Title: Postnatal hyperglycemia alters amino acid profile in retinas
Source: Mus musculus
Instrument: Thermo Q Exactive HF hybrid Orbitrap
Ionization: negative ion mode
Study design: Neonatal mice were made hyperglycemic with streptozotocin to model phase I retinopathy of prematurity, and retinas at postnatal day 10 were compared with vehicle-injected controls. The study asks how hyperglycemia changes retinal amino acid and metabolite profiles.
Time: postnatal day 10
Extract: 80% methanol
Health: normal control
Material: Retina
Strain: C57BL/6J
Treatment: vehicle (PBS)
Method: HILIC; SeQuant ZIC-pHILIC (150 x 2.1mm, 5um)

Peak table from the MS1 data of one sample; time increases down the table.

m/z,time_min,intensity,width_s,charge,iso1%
732.0925,24.42,3.4e4,31,-,-
613.2981,24.42,2.2e4,30,-,-
100.9655,24.45,1.3e5,14,-,-
228.9932,24.45,5.8e4,12,-,-
791.7393,24.45,5.5e4,28,-,-
188.9842,24.45,5.0e4,8,-,-
122.9907,24.45,5.0e4,11,-,-
166.9943,24.45,4.8e4,8,-,-
228.8673,24.45,4.5e4,13,-,-
185.0113,24.45,2.9e4,8,-,-
772.2442,24.45,1.7e4,10,-,-
855.7259,24.45,1.6e4,25,-,-
685.7750,24.47,8.0e4,35,-,-
101.0395,24.47,2.1e4,7,-,-
274.9254,24.47,1.9e4,20,-,-
557.8412,24.47,1.7e4,25,-,-
825.0601,24.47,1.7e4,12,-,-
168.9719,24.47,1.5e4,24,-,-
100.0004,24.49,1.3e5,7,-,-
200.9564,24.49,5.4e4,33,-,-
296.9074,24.49,5.2e4,20,-,-
895.3697,24.49,2.6e4,15,-,-
760.7534,24.49,1.6e4,14,-,-
101.0021,24.52,1.3e5,24,-,-
389.8768,24.52,7.9e4,43,-,-
559.8143,24.52,7.8e4,42,-,-
738.7571,24.52,6.6e4,34,-,-
122.9421,24.52,6.1e4,7,-,-
144.9423,24.52,5.5e4,21,-,-
166.9172,24.52,5.2e4,14,-,-
579.8106,24.52,4.7e4,36,-,-
184.9210,24.52,3.5e4,18,-,-
524.8684,24.52,3.3e4,17,-,-
767.4140,24.52,3.0e4,28,-,-
101.0397,24.52,2.9e4,7,-,-
908.7051,24.52,2.7e4,31,-,-
441.8634,24.52,2.6e4,22,-,-
480.8527,24.52,2.6e4,21,-,-
950.6866,24.52,2.5e4,10,-,-
150.9613,24.52,1.9e4,24,-,-
135.0301,24.52,1.8e4,11,-,-
652.7895,24.52,1.6e4,32,-,-
334.7840,24.52,1.5e4,18,-,-
546.8248,24.54,1.3e5,34,1,9
665.7791,24.54,1.0e5,35,-,-
314.8995,24.54,9.7e4,21,-,-
462.8681,24.54,7.3e4,23,-,-
101.9796,24.54,6.0e4,64,-,-
632.7929,24.54,5.9e4,36,-,-
348.3871,24.54,5.6e4,38,2,65
325.9034,24.54,4.8e4,20,-,-
683.4398,24.54,4.4e4,25,-,-
860.0478,24.54,3.8e4,23,-,-
526.8280,24.54,3.6e4,34,-,-
590.8147,24.54,3.6e4,17,-,-
873.3790,24.54,2.9e4,28,-,-
621.8146,24.54,2.4e4,14,-,-
82.9734,24.54,2.1e4,17,-,-
118.9170,24.54,2.1e4,18,-,-
944.0214,24.54,2.0e4,26,-,-
633.2943,24.54,1.9e4,17,-,-
495.8410,24.54,1.9e4,23,-,-
739.2591,24.54,1.7e4,21,-,-
719.4304,24.54,1.7e4,8,-,-
335.3976,24.54,1.7e4,17,-,-
767.7479,24.54,1.6e4,21,-,-
279.3411,24.54,1.6e4,21,-,-
101.9877,24.56,1.5e5,36,-,-
106.0398,24.56,7.6e4,5,-,-
368.3833,24.56,5.3e4,32,-,-
897.7046,24.56,3.9e4,34,-,-
473.8591,24.56,3.9e4,30,-,-
802.7364,24.56,3.6e4,14,-,-
654.7881,24.56,3.3e4,39,-,-
84.9895,24.56,3.3e4,30,-,-
515.8501,24.56,3.2e4,25,-,-
190.9538,24.56,3.0e4,22,-,-
91.0387,24.56,2.8e4,30,-,-
568.8324,24.56,2.8e4,32,-,-
266.9287,24.56,2.7e4,26,-,-
224.9151,24.56,2.7e4,24,-,-
451.8771,24.56,2.4e4,15,-,-
719.2623,24.56,2.0e4,24,-,-
183.9829,24.56,1.8e4,13,-,-
696.7722,24.56,1.8e4,17,-,-
610.8236,24.56,1.8e4,25,-,-
165.9722,24.56,1.6e4,12,-,-
162.9966,24.58,1.4e5,13,-,-
930.6909,24.58,8.7e4,32,1,13
162.9202,24.58,8.0e4,9,-,-
228.9940,24.58,7.1e4,13,-,-
188.9854,24.58,6.7e4,13,-,-
93.0177,24.58,6.1e4,25,-,-
431.8676,24.58,5.3e4,41,-,-
789.4042,24.58,4.0e4,30,-,-
754.0829,24.58,3.7e4,29,-,-
418.9041,24.58,3.0e4,16,-,-
222.8558,24.58,3.0e4,15,-,-
295.4048,24.58,2.8e4,20,-,-
546.8505,24.58,2.7e4,26,-,-
91.0364,24.58,2.5e4,29,-,-
838.0570,24.58,2.5e4,32,-,-
224.9056,24.58,2.4e4,19,-,-
749.7612,24.58,2.4e4,18,-,-
196.9347,24.58,2.2e4,34,-,-
160.9637,24.58,2.2e4,30,-,-
94.9959,24.58,2.2e4,20,-,-
601.8054,24.58,1.8e4,29,-,-
185.9751,24.58,1.8e4,16,-,-
256.9262,24.58,1.7e4,18,-,-
683.8150,24.58,1.6e4,24,-,-
292.9080,24.58,1.6e4,21,-,-
718.7614,24.60,1.5e5,37,-,-
367.8943,24.60,4.3e4,30,-,-
134.9719,24.60,4.1e4,25,-,-
844.7212,24.60,3.8e4,31,-,-
143.9903,24.60,3.1e4,25,-,-
409.8857,24.60,2.8e4,30,-,-
707.7700,24.60,2.7e4,8,-,-
270.9281,24.60,2.0e4,21,-,-
694.8060,24.60,1.9e4,28,-,-
493.8683,24.60,1.7e4,21,-,-
122.9413,24.62,5.6e4,13,-,-
401.3691,24.62,5.0e4,37,-,-
504.8592,24.62,2.9e4,9,-,-
134.9843,24.62,2.8e4,45,-,-
294.8106,24.62,2.1e4,18,-,-
652.8157,24.62,1.6e4,26,-,-
162.9971,24.64,8.6e4,10,-,-
228.9947,24.64,4.6e4,9,-,-
188.9859,24.64,4.5e4,10,-,-
166.9958,24.64,4.0e4,10,-,-
122.9914,24.64,3.8e4,12,-,-
185.0130,24.64,2.6e4,10,-,-
91.0052,24.64,2.4e4,58,-,-
222.8572,24.64,1.9e4,23,-,-
140.9644,24.64,1.7e4,30,-,-
736.7973,24.64,1.6e4,27,-,-
156.9420,24.66,1.2e5,33,-,-
144.9432,24.66,4.7e4,26,-,-
184.9223,24.66,3.3e4,19,-,-
877.7075,24.66,3.3e4,17,-,-
813.7337,24.66,1.7e4,24,-,-
719.0954,24.66,1.5e4,31,-,-
453.8498,24.68,5.2e4,42,-,-
145.0050,24.68,3.6e4,43,-,-
420.8768,24.68,3.1e4,18,-,-
178.9744,24.68,2.1e4,29,-,-
101.0397,24.68,1.8e4,16,-,-
138.9403,24.71,4.6e4,8,-,-
754.4173,24.71,1.6e4,26,-,-
92.0242,24.73,4.4e4,35,-,-
91.0383,24.73,2.5e4,16,-,-
101.0230,24.73,2.1e4,12,-,-
94.9962,24.75,2.0e4,12,-,-
746.7436,24.75,1.7e4,12,-,-
93.0177,24.79,5.7e4,10,-,-
673.7656,24.79,2.3e4,11,-,-
726.7491,24.82,2.6e4,8,-,-
620.7839,24.82,2.3e4,11,-,-
567.8015,24.82,2.1e4,7,-,-
693.7617,24.82,1.9e4,8,-,-
408.8545,24.84,1.0e5,11,-,-
375.8687,24.84,7.0e4,11,-,-
840.6999,24.84,2.7e4,9,-,-
342.8827,24.84,1.8e4,10,-,-
461.8370,24.84,1.7e4,8,-,-
355.8724,24.86,1.0e5,10,1,6
628.7706,24.86,4.1e4,10,-,-
734.7350,24.86,2.0e4,11,-,-
310.8772,24.88,1.5e5,11,1,4
456.8344,24.88,4.8e4,10,-,-
288.8953,24.88,4.7e4,15,-,-
522.8062,24.88,4.4e4,10,-,-
500.8243,24.88,3.6e4,10,-,-
383.8558,24.88,2.6e4,7,-,-
562.7986,24.88,2.4e4,11,-,-
372.8778,24.88,2.3e4,13,-,-
456.8600,24.88,1.7e4,11,-,-
394.8597,24.88,1.6e4,9,-,-
856.6740,24.88,1.6e4,6,-,-
350.8698,24.91,1.2e5,11,-,-
363.8595,24.91,5.8e4,7,-,-
424.8285,24.91,3.1e4,7,1,32
538.7801,24.91,2.8e4,7,-,-
644.7448,24.91,2.4e4,7,-,-
516.7981,24.91,2.1e4,9,-,-
472.8082,24.91,2.0e4,9,-,-
750.7094,24.91,1.6e4,6,-,-
432.8154,24.93,7.2e4,9,-,-
206.9106,24.93,3.9e4,18,-,-
371.8463,24.93,2.2e4,9,-,-
93.0177,24.96,4.9e4,14,-,-
366.8437,24.96,4.9e4,10,-,-
266.9133,24.96,2.8e4,17,-,-
379.8334,24.96,1.6e4,7,-,-
554.7544,24.96,1.5e4,7,-,-
326.8512,24.98,8.4e4,12,-,-
448.7894,24.98,4.8e4,7,-,-
388.8518,24.98,2.2e4,12,-,-
532.7727,24.98,1.9e4,7,-,-
440.8029,24.98,1.8e4,7,-,-
304.8691,25.00,5.4e4,10,-,-
156.9509,25.00,4.8e4,32,-,-
184.9284,25.00,4.4e4,32,-,-
382.8178,25.00,3.9e4,9,-,-
464.7636,25.00,3.6e4,9,-,-
100.9660,25.00,3.3e4,9,-,-
262.8774,25.00,2.6e4,13,-,-
548.7465,25.00,1.7e4,6,-,-
344.8232,25.00,1.5e4,11,-,-
570.7282,25.00,1.5e4,7,-,-
342.8250,25.03,7.2e4,10,-,-
404.8255,25.03,3.5e4,10,-,-
140.9384,25.03,3.5e4,39,-,-
398.7913,25.03,2.8e4,10,-,-
504.7824,25.03,1.9e4,11,-,-
442.7815,25.03,1.7e4,15,-,-
480.7375,25.05,3.4e4,7,-,-
96.9762,25.08,5.6e4,40,-,-
116.9359,25.08,5.3e4,7,-,-
244.9311,25.08,4.5e4,33,-,-
91.0050,25.14,2.4e4,53,-,-
106.0398,25.17,5.6e4,24,-,-
116.9803,25.19,7.3e4,11,-,-
222.8846,25.24,1.4e5,38,-,-
194.9070,25.24,5.9e4,40,-,-
194.9484,25.24,2.7e4,49,-,-
94.9954,25.24,1.9e4,13,-,-
202.9170,25.24,1.7e4,21,-,-
160.9857,25.27,8.8e4,16,-,-
161.9563,25.27,3.8e4,41,-,-
198.9562,25.27,3.7e4,26,-,-
96.0018,25.27,3.5e4,31,-,-
284.8853,25.30,1.7e4,32,-,-
160.9107,25.32,1.2e5,14,-,-
360.7972,25.32,4.6e4,23,-,-
117.9536,25.32,4.5e4,60,-,-
120.9985,25.32,2.8e4,26,-,-
91.0388,25.32,2.7e4,41,-,-
100.9634,25.32,2.6e4,31,-,-
384.8416,25.32,1.7e4,22,-,-
455.7514,25.32,1.7e4,19,-,-
154.8789,25.32,1.7e4,30,-,-
140.0039,25.34,8.6e4,17,-,-
96.9878,25.34,8.2e4,28,-,-
96.0012,25.34,4.2e4,30,-,-
378.7689,25.34,3.3e4,19,-,-
232.9045,25.34,3.1e4,23,-,-
422.7975,25.34,3.1e4,30,-,-
161.9435,25.34,2.6e4,64,-,-
156.9186,25.34,2.4e4,27,-,-
202.9066,25.34,1.9e4,14,-,-
294.8307,25.34,1.8e4,15,-,-
482.7997,25.34,1.7e4,23,-,-
179.9285,25.36,1.0e5,26,-,-
282.8872,25.36,9.6e4,40,-,-
172.9249,25.36,9.2e4,24,-,-
382.8436,25.36,6.4e4,30,-,-
638.6845,25.36,5.0e4,19,-,-
458.7555,25.36,3.6e4,29,-,-
736.6429,25.36,2.7e4,22,-,-
221.8898,25.36,2.6e4,37,-,-
576.6837,25.36,2.5e4,17,-,-
506.7287,25.36,2.4e4,10,-,-
798.6433,25.36,2.2e4,17,-,-
434.7357,25.36,2.1e4,13,-,-
700.6851,25.36,2.0e4,16,-,-
270.8482,25.36,1.9e4,22,-,-
555.7072,25.36,1.6e4,25,-,-
516.6809,25.36,1.5e4,13,-,-
358.7991,25.39,1.4e5,34,-,-
512.6852,25.39,1.3e5,17,-,-
172.9160,25.39,1.2e5,52,-,-
420.7994,25.39,1.0e5,34,-,-
598.7306,25.39,9.1e4,19,1,12
636.6866,25.39,8.9e4,17,-,-
476.7273,25.39,7.0e4,19,-,-
256.8693,25.39,7.0e4,19,-,-
340.8132,25.39,6.5e4,20,-,-
159.9642,25.39,6.3e4,27,-,-
514.6832,25.39,5.6e4,17,-,-
414.7654,25.39,5.2e4,23,-,-
674.6425,25.39,5.0e4,19,1,29
612.6418,25.39,4.9e4,19,-,-
92.0242,25.39,4.8e4,137,-,-
322.8412,25.39,4.3e4,27,-,-
698.6872,25.39,4.3e4,17,-,-
496.7116,25.39,4.2e4,31,-,-
520.7563,25.39,3.8e4,23,-,-
134.9148,25.39,3.5e4,47,-,-
614.6397,25.39,3.0e4,16,-,-
712.5988,25.39,3.0e4,14,-,-
460.8181,25.39,2.7e4,18,-,-
144.9533,25.39,2.6e4,20,-,-
134.9689,25.39,2.4e4,25,-,-
240.8627,25.39,2.2e4,21,-,-
154.8798,25.39,2.2e4,15,-,-
714.5967,25.39,2.1e4,17,-,-
524.7075,25.39,1.9e4,16,-,-
354.8276,25.39,1.9e4,19,-,-
123.9794,25.39,1.8e4,20,-,-
568.6519,25.39,1.7e4,9,-,-
197.9203,25.39,1.7e4,21,-,-
190.8814,25.39,1.6e4,27,-,-
280.8502,25.39,1.6e4,17,-,-
244.8926,25.39,1.5e4,30,-,-
505.7294,25.39,1.5e4,23,-,-
210.8810,25.41,1.4e5,21,-,-
254.8623,25.41,7.3e4,32,-,-
115.9743,25.41,7.3e4,28,-,-
278.8513,25.41,5.8e4,33,-,-
486.7518,25.41,3.2e4,14,-,-
194.9358,25.41,3.0e4,14,-,-
140.9714,25.41,2.9e4,26,-,-
738.6415,25.41,2.2e4,14,-,-
182.9093,25.41,1.9e4,24,-,-
587.7074,25.41,1.8e4,22,-,-
625.6634,25.41,1.8e4,19,-,-
596.6675,25.41,1.7e4,24,-,-
658.6682,25.41,1.7e4,14,-,-
652.5958,25.41,1.6e4,19,-,-
272.8372,25.41,1.5e4,28,-,-
238.7913,25.41,1.5e4,24,-,-
74.9666,25.43,9.3e4,34,-,-
72.9796,25.43,2.2e4,30,-,-
586.7085,25.43,1.7e4,16,-,-
199.9077,25.45,1.5e5,25,-,-
240.8567,25.45,1.4e5,23,-,-
242.8944,25.45,1.0e5,24,-,-
538.7280,25.45,9.4e4,20,-,-
432.7372,25.45,7.3e4,20,-,-
362.8599,25.45,6.8e4,24,-,-
93.0177,25.45,6.2e4,18,-,-
574.6861,25.45,6.0e4,17,-,-
437.7768,25.45,4.2e4,19,-,-
293.8307,25.45,3.3e4,23,-,-
402.8136,25.45,2.5e4,19,-,-
416.7634,25.45,2.3e4,23,-,-
556.7070,25.45,2.0e4,16,-,-
340.8297,25.45,1.6e4,20,-,-
737.6438,25.45,1.6e4,24,-,-
558.7115,25.45,1.6e4,24,-,-
162.9524,25.47,1.5e5,34,-,-
116.9818,25.47,7.5e4,13,-,-
299.8644,25.47,5.4e4,23,-,-
114.9351,25.47,5.2e4,190,-,-
236.9280,25.47,4.2e4,26,-,-
399.8208,25.47,4.1e4,21,-,-
676.6407,25.47,3.1e4,20,-,-
91.0387,25.47,2.9e4,14,-,-
212.8791,25.47,2.6e4,23,-,-
300.8650,25.47,2.4e4,23,-,-
606.6857,25.47,2.4e4,19,-,-
487.7504,25.47,2.3e4,5,-,-
339.8184,25.47,2.2e4,19,-,-
525.7066,25.47,2.1e4,25,-,-
190.8909,25.47,1.8e4,25,-,-
540.7259,25.47,1.7e4,19,-,-
620.7123,25.47,1.6e4,35,-,-
706.6425,25.47,1.5e4,19,-,-
222.8593,25.49,2.7e4,16,-,-
142.9758,25.49,1.9e4,28,-,-
624.6644,25.49,1.6e4,17,-,-
370.8045,25.49,1.6e4,22,-,-
138.9904,25.51,6.2e4,27,-,-
183.9644,25.51,4.8e4,46,-,-
650.5976,25.51,1.8e4,23,-,-
160.9113,25.54,1.2e5,22,-,-
116.8898,25.54,1.8e4,19,-,-
140.0048,25.56,6.9e4,9,-,-
94.9961,25.56,2.1e4,49,-,-
119.9598,25.56,1.6e4,27,-,-
139.9450,25.60,6.2e4,9,-,-
93.0177,25.71,4.9e4,14,-,-
116.9807,25.73,7.5e4,16,-,-
91.0387,25.80,2.4e4,20,-,-
91.0363,25.87,2.4e4,46,-,-
94.9960,25.87,2.3e4,14,-,-
93.0177,25.89,6.0e4,12,-,-
480.7375,25.91,2.2e4,14,-,-
93.0177,25.98,5.3e4,19,-,-
404.8256,25.98,2.4e4,18,-,-
342.8250,26.01,5.9e4,17,-,-
398.7916,26.01,2.5e4,18,-,-
262.8776,26.01,1.5e4,24,-,-
304.8692,26.03,3.2e4,24,-,-
91.0388,26.03,2.4e4,26,-,-
94.9630,26.03,2.4e4,30,-,-
464.7636,26.03,2.1e4,17,-,-
382.8177,26.05,2.9e4,18,-,-
94.9964,26.05,2.3e4,11,-,-
106.0398,26.07,3.8e4,15,-,-
260.8793,26.10,9.8e4,25,-,-
326.8512,26.10,6.1e4,25,-,-
448.7899,26.12,2.7e4,17,-,-
360.8270,26.12,2.0e4,19,-,-
95.9846,26.21,6.4e4,12,-,-
178.9331,26.21,6.1e4,39,-,-
238.8883,26.21,4.3e4,43,-,-
